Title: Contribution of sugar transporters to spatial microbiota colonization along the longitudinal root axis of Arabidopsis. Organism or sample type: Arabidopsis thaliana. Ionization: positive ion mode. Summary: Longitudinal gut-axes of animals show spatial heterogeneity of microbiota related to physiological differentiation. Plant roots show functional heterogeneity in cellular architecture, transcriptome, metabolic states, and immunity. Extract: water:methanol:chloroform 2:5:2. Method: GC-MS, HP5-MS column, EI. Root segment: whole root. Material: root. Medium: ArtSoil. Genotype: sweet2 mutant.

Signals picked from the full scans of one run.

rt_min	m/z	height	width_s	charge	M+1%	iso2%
20.58	125.0	2.5e3	2	-	-	-
20.58	243.1	3.2e3	2	-	-	-
20.58	319.1	2.8e3	2	-	-	-
20.58	191.0	1.5e4	2	-	-	-
20.58	169.0	4.4e3	2	-	-	-
20.58	271.1	3.9e3	2	1	26	-
20.66	245.1	3.4e3	2	-	-	-
20.66	236.1	2.8e3	2	1	27	-
20.67	169.0	4.9e3	2	-	-	-
20.67	271.1	4.6e3	2	-	-	-
20.67	243.1	4.2e3	2	-	-	-
20.67	143.0	3.1e3	2	-	-	-
20.67	319.1	3.0e3	2	-	-	-
20.67	160.0	2.7e3	2	-	-	-
20.67	494.2	4.3e3	2	1	45	25
20.67	189.0	3.8e3	2	-	-	-
20.67	333.1	3.5e3	2	-	-	-
20.67	305.1	2.5e3	2	-	-	-
20.71	129.0	8.9e3	2	-	-	-
20.71	160.0	3.0e3	2	-	-	-
20.72	204.1	1.5e4	2	-	-	-
20.72	117.0	1.4e4	2	1	13	-
20.72	132.0	8.2e3	2	-	-	-
20.72	440.4	3.3e3	1	1	44	-
20.72	201.0	3.1e3	2	-	-	-
20.72	361.2	1.3e4	2	1	33	23
20.72	425.4	1.1e4	1	1	35	-
20.73	163.0	2.8e3	3	-	-	-
20.74	145.1	9.6e3	3	-	-	-
20.74	249.0	4.1e3	2	1	29	-
20.74	443.1	3.1e3	2	-	-	-
20.74	414.1	3.1e3	2	-	-	-
20.74	327.0	2.2e4	2	1	30	27
20.74	325.0	1.8e4	2	1	29	-
20.74	265.0	1.6e4	2	1	30	-
20.74	191.0	1.5e4	3	1	22	-
20.74	279.1	1.4e4	2	-	-	-
20.74	205.1	1.4e4	2	-	-	-
20.74	339.0	1.2e4	2	1	34	-
20.74	133.0	1.1e4	4	-	-	-
20.74	131.0	9.1e3	3	-	-	-
20.74	475.0	8.4e3	2	1	46	-
20.74	280.1	7.6e3	2	-	-	-
20.74	193.0	6.3e3	2	1	24	-
20.74	206.1	5.8e3	2	-	-	-
20.74	353.1	5.5e3	2	-	-	-
20.74	219.1	5.5e3	2	-	-	-
20.74	459.0	5.4e3	2	1	49	-
20.74	535.0	5.2e3	2	1	50	-
20.74	385.0	4.2e3	2	1	42	-
20.74	487.1	3.7e3	2	1	49	-
20.74	323.0	3.0e3	2	1	35	-
20.74	563.1	2.9e3	2	1	54	-
20.74	235.0	2.7e3	2	-	-	-
20.74	462.9	2.6e3	2	1	45	21
20.74	399.0	1.3e4	2	1	40	-
20.74	489.1	9.4e3	2	1	40	-
20.74	461.0	8.6e3	2	1	47	-
20.74	413.1	6.1e3	2	-	-	-
20.74	577.2	5.1e3	2	1	54	-
20.74	251.0	4.5e3	2	1	27	-
20.74	473.0	3.4e3	2	-	-	-
20.74	491.1	3.2e3	2	1	34	19
20.74	477.0	2.9e3	2	1	39	24
20.74	87.0	2.9e3	2	-	-	-
20.74	533.0	2.9e3	2	1	56	-
20.74	299.0	2.8e3	4	-	-	-
20.74	285.0	2.8e3	2	1	21	-
20.85	204.1	1.2e4	3	-	-	-
20.85	361.2	7.7e3	3	-	-	-
20.85	362.2	3.2e3	2	-	-	-
20.93	361.2	1.1e4	2	1	32	19
20.93	169.0	4.3e3	2	1	20	-
20.93	243.1	3.1e3	2	-	-	-
20.93	196.0	2.8e3	2	-	-	-
20.98	179.0	2.6e3	2	-	-	-
20.98	389.0	3.9e3	2	-	-	-
20.99	451.1	1.1e4	1	1	33	23
20.99	373.0	5.6e3	2	1	32	-
20.99	156.0	4.6e3	2	-	-	-
20.99	529.1	4.1e3	2	1	56	30
20.99	187.0	4.0e3	2	-	-	-
20.99	467.1	3.4e3	1	-	-	-
21.00	361.1	9.0e3	2	1	32	19
21.00	312.1	3.5e3	2	-	-	-
21.00	169.0	3.0e3	2	-	-	-
21.00	362.1	3.0e3	2	-	-	-
21.04	204.1	1.1e4	2	-	-	-
21.04	135.0	5.7e3	2	-	-	-
21.05	197.0	7.3e3	2	1	21	-
21.10	221.0	7.9e3	2	-	-	-
21.11	295.1	4.2e3	2	1	34	-
21.11	111.1	7.3e3	2	-	-	-
21.11	156.0	3.1e3	2	-	-	-
21.12	201.1	1.2e4	1	1	24	-
21.12	145.1	5.6e3	1	-	-	-
21.12	83.1	5.5e3	2	-	-	-
21.12	85.1	4.6e3	2	-	-	-
21.12	139.1	3.7e3	2	-	-	-
21.12	246.1	3.7e3	1	-	-	-
